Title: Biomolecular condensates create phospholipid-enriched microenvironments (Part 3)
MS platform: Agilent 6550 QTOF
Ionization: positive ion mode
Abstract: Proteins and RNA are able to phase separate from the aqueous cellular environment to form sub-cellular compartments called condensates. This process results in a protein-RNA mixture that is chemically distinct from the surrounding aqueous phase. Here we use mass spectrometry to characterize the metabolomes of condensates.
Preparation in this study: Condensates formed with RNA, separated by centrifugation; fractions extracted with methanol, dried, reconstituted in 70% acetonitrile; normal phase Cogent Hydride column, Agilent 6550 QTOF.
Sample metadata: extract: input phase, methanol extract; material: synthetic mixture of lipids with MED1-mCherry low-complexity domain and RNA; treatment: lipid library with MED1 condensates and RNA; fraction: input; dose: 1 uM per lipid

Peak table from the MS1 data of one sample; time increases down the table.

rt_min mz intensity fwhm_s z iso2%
9.82 370.091 2.5e4 12 - -
9.82 130.050 1.2e4 9 - -
9.82 273.159 1.2e4 6 - -
9.83 246.109 3.1e4 11 - -
9.83 247.093 2.9e4 12 - -
9.83 186.088 2.2e4 10 - -
9.85 159.076 3.4e4 13 - -
9.85 421.343 1.2e4 6 - -
9.88 275.136 1.2e4 4 - -
9.88 143.081 1.0e4 8 - -
9.90 244.206 3.6e4 16 - -
9.90 305.299 1.7e4 4 - -
9.90 258.279 1.5e4 9 - -
9.92 286.274 1.5e4 5 - -
9.92 165.113 1.3e4 4 - -
9.92 256.263 1.2e4 8 - -
9.93 191.103 2.7e4 28 - -
9.93 637.134 2.5e4 9 - -
9.93 227.115 1.3e4 5 - -
9.97 244.263 1.8e4 7 - -
9.97 254.175 1.5e4 11 - -
9.97 267.213 1.3e4 18 - -
9.98 197.154 1.5e4 29 - -
9.98 360.036 1.2e4 4 - -
10.00 367.147 2.5e4 12 - -
10.00 228.232 2.1e4 14 - -
10.00 258.242 1.2e4 5 - -
10.02 222.116 2.3e4 37 - -
10.02 291.012 1.4e4 5 - -
10.02 400.377 1.3e4 6 - -
10.02 252.240 1.2e4 16 - -
10.03 326.204 2.9e4 48 - -
10.03 473.265 2.7e4 38 - -
10.03 169.096 1.4e4 8 - -
10.03 227.201 1.2e4 12 - -
10.05 214.180 3.4e4 12 - -
10.05 333.192 2.1e4 10 - -
10.05 219.138 1.9e4 35 - -
10.05 235.170 1.4e4 29 - -
10.06 384.257 3.3e4 25 - -
10.06 226.152 2.8e4 44 - -
10.06 312.190 2.6e4 43 - -
10.06 137.096 2.4e4 10 - -
10.06 263.137 2.1e4 11 - -
10.06 202.216 1.6e4 9 - -
10.06 340.394 1.6e4 7 - -
10.06 195.185 1.5e4 11 - -
10.06 263.235 1.4e4 27 - -
10.06 193.159 1.3e4 5 - -
10.06 323.269 1.2e4 4 - -
10.06 241.216 1.1e4 11 - -
10.08 370.245 2.8e4 23 - -
10.08 185.056 1.8e4 8 - -
10.08 209.192 1.4e4 29 - -
10.08 317.057 1.4e4 15 - -
10.10 367.094 3.8e4 17 - -
10.10 226.179 2.3e4 10 - -
10.10 374.327 1.8e4 10 - -
10.10 219.100 1.2e4 7 - -
10.12 237.221 2.8e4 47 - -
10.12 371.048 2.3e4 9 - -
10.12 291.130 2.0e4 10 - -
10.12 260.166 1.7e4 30 - -
10.12 371.254 1.5e4 28 - -
10.12 353.235 1.4e4 21 - -
10.12 372.345 1.3e4 7 - -
10.12 209.155 1.3e4 28 - -
10.13 242.284 3.2e4 12 - -
10.13 412.281 2.7e4 35 - -
10.13 224.128 1.6e4 31 - -
10.13 379.182 1.2e4 11 - -
10.13 291.265 1.0e4 5 - -
10.15 257.933 3.0e4 17 - -
10.15 319.167 1.4e4 8 - -
10.15 198.127 1.1e4 6 - -
10.15 343.224 1.1e4 11 - -
10.16 461.359 2.1e4 32 - -
10.16 283.204 2.1e4 22 - -
10.16 227.205 1.5e4 7 - -
10.18 309.253 3.1e4 9 - -
10.18 181.169 1.9e4 10 - -
10.18 496.340 1.4e4 5 - -
10.18 482.308 1.4e4 7 - -
10.20 282.207 3.0e4 10 - -
10.20 312.362 1.1e4 5 - -
10.21 212.119 2.0e4 6 - -
10.21 309.216 1.9e4 7 - -
10.21 213.192 1.8e4 5 - -
10.23 211.180 1.9e4 9 - -
10.25 371.075 2.3e4 27 - -
10.26 167.154 2.2e4 9 - -
10.26 249.073 1.7e4 4 - -
10.28 173.092 3.8e4 24 - -
10.28 143.081 3.0e4 21 - -
10.28 141.066 2.8e4 8 - -
10.33 921.221 3.0e4 5 - -
10.33 317.068 2.6e4 6 - -
10.43 229.155 2.3e4 7 - -
10.43 153.138 2.0e4 8 - -
10.43 200.122 1.6e4 4 - -
